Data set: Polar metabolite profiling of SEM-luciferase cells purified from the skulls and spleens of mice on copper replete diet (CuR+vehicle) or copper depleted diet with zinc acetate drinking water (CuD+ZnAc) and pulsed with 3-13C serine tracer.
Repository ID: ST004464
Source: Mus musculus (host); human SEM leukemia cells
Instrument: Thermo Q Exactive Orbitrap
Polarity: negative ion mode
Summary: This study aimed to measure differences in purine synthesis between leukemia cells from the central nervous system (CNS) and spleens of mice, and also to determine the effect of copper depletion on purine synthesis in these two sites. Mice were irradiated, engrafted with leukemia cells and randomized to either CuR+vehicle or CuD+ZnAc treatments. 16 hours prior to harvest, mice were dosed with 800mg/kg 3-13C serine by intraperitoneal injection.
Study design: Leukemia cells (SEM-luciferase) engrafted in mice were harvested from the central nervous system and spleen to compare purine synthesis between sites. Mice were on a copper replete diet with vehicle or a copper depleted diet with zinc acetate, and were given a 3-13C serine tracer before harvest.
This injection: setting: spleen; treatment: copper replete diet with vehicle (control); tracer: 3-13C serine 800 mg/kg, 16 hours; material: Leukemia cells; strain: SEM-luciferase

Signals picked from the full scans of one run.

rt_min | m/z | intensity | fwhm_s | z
4.84 | 242.176 | 1.0e6 | 17 | -
4.85 | 306.971 | 2.0e6 | 36 | -
4.87 | 148.044 | 3.2e6 | 25 | -
4.87 | 91.717 | 8.1e5 | 21 | -
4.87 | 241.975 | 7.9e5 | 14 | -
4.89 | 261.990 | 9.1e5 | 7 | -
4.89 | 156.996 | 8.7e5 | 17 | -
4.89 | 167.989 | 7.2e5 | 19 | -
4.91 | 154.997 | 1.8e6 | 5 | -
4.91 | 230.995 | 8.2e5 | 34 | -
4.91 | 286.973 | 7.2e5 | 7 | -
4.93 | 258.091 | 1.8e6 | 8 | -
4.93 | 92.998 | 7.4e5 | 11 | -
4.95 | 257.869 | 2.2e6 | 13 | -
4.95 | 202.014 | 7.4e5 | 9 | -
4.97 | 395.185 | 1.5e6 | 6 | -
5.01 | 394.754 | 2.2e6 | 9 | -
5.01 | 99.009 | 1.8e6 | 14 | -
5.01 | 722.164 | 9.5e5 | 26 | -
5.01 | 138.968 | 8.2e5 | 7 | -
5.01 | 201.997 | 5.5e5 | 10 | -
5.03 | 791.018 | 2.4e6 | 23 | -
5.03 | 153.993 | 2.0e6 | 17 | -
5.03 | 791.003 | 1.9e6 | 14 | -
5.03 | 98.992 | 8.1e5 | 25 | -
5.05 | 109.983 | 7.5e5 | 8 | -
5.05 | 380.988 | 6.9e5 | 21 | -
5.06 | 154.058 | 2.1e6 | 24 | -
5.06 | 99.009 | 1.7e6 | 10 | -
5.06 | 168.013 | 1.0e6 | 31 | -
5.06 | 247.978 | 9.1e5 | 15 | -
5.06 | 108.004 | 7.9e5 | 9 | -
5.08 | 258.095 | 2.0e6 | 7 | -
5.08 | 735.177 | 1.5e6 | 29 | -
5.08 | 136.041 | 8.8e5 | 38 | -
5.08 | 396.935 | 8.7e5 | 23 | -
5.08 | 205.160 | 8.1e5 | 30 | -
5.08 | 154.981 | 5.4e5 | 6 | -
5.08 | 88.218 | 5.0e5 | 10 | -
5.10 | 394.759 | 1.6e6 | 20 | -
5.10 | 273.006 | 8.2e5 | 33 | -
5.10 | 178.988 | 7.2e5 | 9 | -
5.10 | 131.091 | 5.8e5 | 10 | -
5.12 | 594.980 | 2.5e6 | 54 | -
5.12 | 257.873 | 1.4e6 | 8 | -
5.12 | 258.004 | 1.4e6 | 12 | -
5.12 | 214.995 | 9.0e5 | 37 | -
5.12 | 261.990 | 8.1e5 | 15 | -
5.12 | 199.991 | 6.8e5 | 7 | -
5.16 | 151.981 | 2.8e6 | 24 | -
5.16 | 343.968 | 1.6e6 | 46 | -
5.16 | 258.092 | 1.2e6 | 15 | -
5.16 | 242.177 | 9.3e5 | 18 | -
5.16 | 274.000 | 6.7e5 | 6 | -
5.18 | 159.030 | 2.0e6 | 15 | -
5.20 | 179.996 | 8.6e5 | 17 | -
5.20 | 176.984 | 6.9e5 | 8 | -
5.22 | 395.008 | 1.7e6 | 9 | -
5.22 | 492.933 | 8.6e5 | 29 | -
5.24 | 394.924 | 1.6e6 | 44 | -
5.24 | 286.920 | 5.5e5 | 6 | -
5.26 | 141.020 | 3.7e6 | 13 | -
5.26 | 377.055 | 2.7e6 | 15 | -
5.26 | 288.042 | 2.0e6 | 6 | -
5.26 | 270.043 | 1.6e6 | 22 | -
5.26 | 395.942 | 1.4e6 | 10 | -
5.26 | 196.041 | 9.7e5 | 15 | -
5.26 | 187.042 | 9.6e5 | 10 | -
5.26 | 156.001 | 9.4e5 | 23 | -
5.26 | 815.924 | 8.1e5 | 23 | -
5.26 | 152.985 | 7.2e5 | 22 | -
5.26 | 144.031 | 6.5e5 | 43 | -
5.28 | 834.906 | 8.1e5 | 7 | -
5.28 | 245.016 | 6.3e5 | 44 | -
5.28 | 154.982 | 5.2e5 | 14 | -
5.30 | 432.922 | 1.3e6 | 12 | -
5.30 | 198.015 | 6.6e5 | 31 | -
5.31 | 721.161 | 2.2e6 | 57 | -
5.33 | 307.003 | 1.1e6 | 13 | -
5.33 | 257.869 | 1.0e6 | 18 | -
5.33 | 828.898 | 7.5e5 | 28 | -
5.33 | 693.129 | 5.0e5 | 13 | -
5.35 | 106.041 | 1.0e6 | 14 | -
5.35 | 256.974 | 7.1e5 | 23 | -
5.37 | 84.331 | 3.1e5 | 42 | -
5.39 | 103.040 | 7.3e5 | 24 | -
5.39 | 202.987 | 6.0e5 | 12 | -
5.41 | 517.213 | 1.0e6 | 28 | -
5.41 | 88.988 | 9.1e5 | 44 | -
5.41 | 94.996 | 3.6e5 | 10 | -
5.43 | 406.994 | 8.1e5 | 10 | -
5.43 | 217.021 | 6.4e5 | 29 | -
5.43 | 109.041 | 5.0e5 | 15 | -
5.45 | 154.015 | 2.9e6 | 8 | -
5.45 | 216.015 | 2.2e6 | 17 | -
5.45 | 395.008 | 1.7e6 | 35 | -
5.45 | 537.010 | 1.4e6 | 25 | -
5.45 | 395.996 | 1.4e6 | 46 | -
5.45 | 223.083 | 1.2e6 | 22 | -
5.45 | 396.998 | 9.8e5 | 21 | -
5.45 | 790.976 | 9.1e5 | 13 | -
5.45 | 219.015 | 8.8e5 | 18 | -
5.45 | 625.952 | 8.3e5 | 31 | -
5.45 | 191.040 | 7.7e5 | 22 | -
5.45 | 175.014 | 7.6e5 | 13 | -
5.45 | 150.002 | 6.6e5 | 8 | -
5.45 | 257.872 | 6.6e5 | 18 | -
5.45 | 136.994 | 6.2e5 | 8 | -
5.45 | 91.717 | 5.8e5 | 33 | -
5.45 | 174.002 | 5.5e5 | 8 | -
5.45 | 210.983 | 5.5e5 | 22 | -
5.47 | 276.017 | 2.5e6 | 50 | -
5.47 | 263.041 | 1.6e6 | 23 | -
5.47 | 408.048 | 1.6e6 | 23 | -
5.47 | 365.037 | 1.5e6 | 15 | -
5.47 | 281.052 | 1.2e6 | 21 | -
5.47 | 316.040 | 9.2e5 | 20 | -
5.47 | 503.196 | 8.1e5 | 31 | -
5.47 | 156.996 | 5.1e5 | 8 | -
5.47 | 389.006 | 4.8e5 | 15 | -
5.49 | 364.053 | 2.8e6 | 12 | 1
5.49 | 383.048 | 2.6e6 | 24 | -
5.49 | 71.014 | 2.3e6 | 27 | -
5.49 | 395.181 | 1.7e6 | 15 | -
5.49 | 425.005 | 1.6e6 | 10 | -
5.49 | 401.058 | 7.3e5 | 13 | -
5.49 | 230.009 | 7.1e5 | 20 | -
5.49 | 163.061 | 6.0e5 | 13 | -
5.49 | 126.020 | 5.3e5 | 28 | -
5.49 | 126.968 | 4.2e5 | 9 | -
5.51 | 363.998 | 3.2e6 | 71 | -
5.51 | 415.010 | 2.2e6 | 27 | -
5.51 | 373.023 | 1.1e6 | 25 | -
5.51 | 118.015 | 6.9e5 | 14 | -
5.51 | 280.068 | 5.9e5 | 15 | -
5.51 | 605.004 | 5.8e5 | 35 | -
5.51 | 394.746 | 4.9e5 | 7 | -
5.51 | 122.025 | 4.7e5 | 28 | -
5.53 | 208.986 | 1.3e6 | 25 | -
5.53 | 722.163 | 7.5e5 | 22 | -
5.53 | 556.025 | 6.5e5 | 16 | -
5.53 | 294.994 | 5.8e5 | 29 | -
5.53 | 284.268 | 5.1e5 | 27 | -
5.53 | 243.063 | 4.1e5 | 33 | -
5.55 | 102.020 | 3.7e6 | 24 | -
5.55 | 154.015 | 3.3e6 | 36 | -
5.55 | 83.014 | 2.5e6 | 24 | -
5.55 | 127.004 | 1.8e6 | 37 | -
5.55 | 124.988 | 1.4e6 | 17 | -
5.55 | 192.023 | 1.3e6 | 18 | -
5.55 | 348.030 | 8.7e5 | 17 | -
5.55 | 94.981 | 5.9e5 | 9 | -
5.55 | 131.024 | 4.7e5 | 24 | -
5.55 | 137.036 | 4.0e5 | 18 | -
5.56 | 608.975 | 1.3e6 | 20 | -
5.56 | 595.994 | 1.1e6 | 40 | -
5.56 | 181.012 | 3.5e5 | 9 | -
5.58 | 390.038 | 3.4e6 | 30 | -
5.58 | 106.996 | 2.0e6 | 10 | -
5.58 | 584.978 | 1.7e6 | 55 | -
5.58 | 228.994 | 1.0e6 | 20 | -
5.58 | 588.991 | 9.4e5 | 32 | -
5.58 | 136.993 | 3.5e5 | 22 | -
5.60 | 226.997 | 2.8e6 | 27 | -
5.60 | 365.975 | 5.6e5 | 9 | -
5.60 | 400.033 | 3.8e5 | 8 | -
5.60 | 429.936 | 3.3e5 | 14 | -
5.62 | 531.227 | 6.4e5 | 10 | -
5.62 | 265.149 | 3.9e5 | 13 | -
5.62 | 221.067 | 3.1e5 | 8 | -
5.62 | 384.052 | 3.0e5 | 20 | -
5.64 | 338.958 | 7.0e5 | 44 | -
5.64 | 84.332 | 4.1e5 | 43 | -
5.64 | 235.035 | 3.2e5 | 13 | -
5.66 | 330.048 | 3.4e6 | 9 | -
5.66 | 555.022 | 2.4e6 | 27 | -
5.66 | 172.026 | 1.5e6 | 37 | -
5.66 | 410.961 | 8.6e5 | 13 | -
5.66 | 791.017 | 7.9e5 | 23 | -
5.66 | 761.971 | 7.6e5 | 24 | -
5.66 | 380.988 | 6.7e5 | 18 | -
5.66 | 384.976 | 4.3e5 | 17 | -
5.66 | 143.108 | 4.1e5 | 17 | -
5.68 | 110.025 | 9.4e5 | 83 | -
5.68 | 146.018 | 6.8e5 | 21 | -
5.68 | 828.898 | 5.8e5 | 23 | -
5.68 | 198.986 | 4.4e5 | 13 | -
5.68 | 693.129 | 3.9e5 | 25 | -
5.68 | 372.026 | 3.1e5 | 10 | -
5.68 | 108.004 | 2.2e5 | 23 | -
5.70 | 307.004 | 6.8e5 | 13 | -
5.70 | 128.072 | 6.4e5 | 21 | -
5.70 | 726.997 | 4.9e5 | 18 | -
5.70 | 174.041 | 4.6e5 | 23 | -
5.70 | 246.024 | 4.1e5 | 9 | -
5.70 | 145.003 | 2.6e5 | 8 | -
5.72 | 261.975 | 6.3e5 | 14 | -
5.72 | 815.923 | 4.7e5 | 25 | -
5.72 | 98.025 | 3.4e5 | 9 | -
5.72 | 84.009 | 2.9e5 | 8 | -
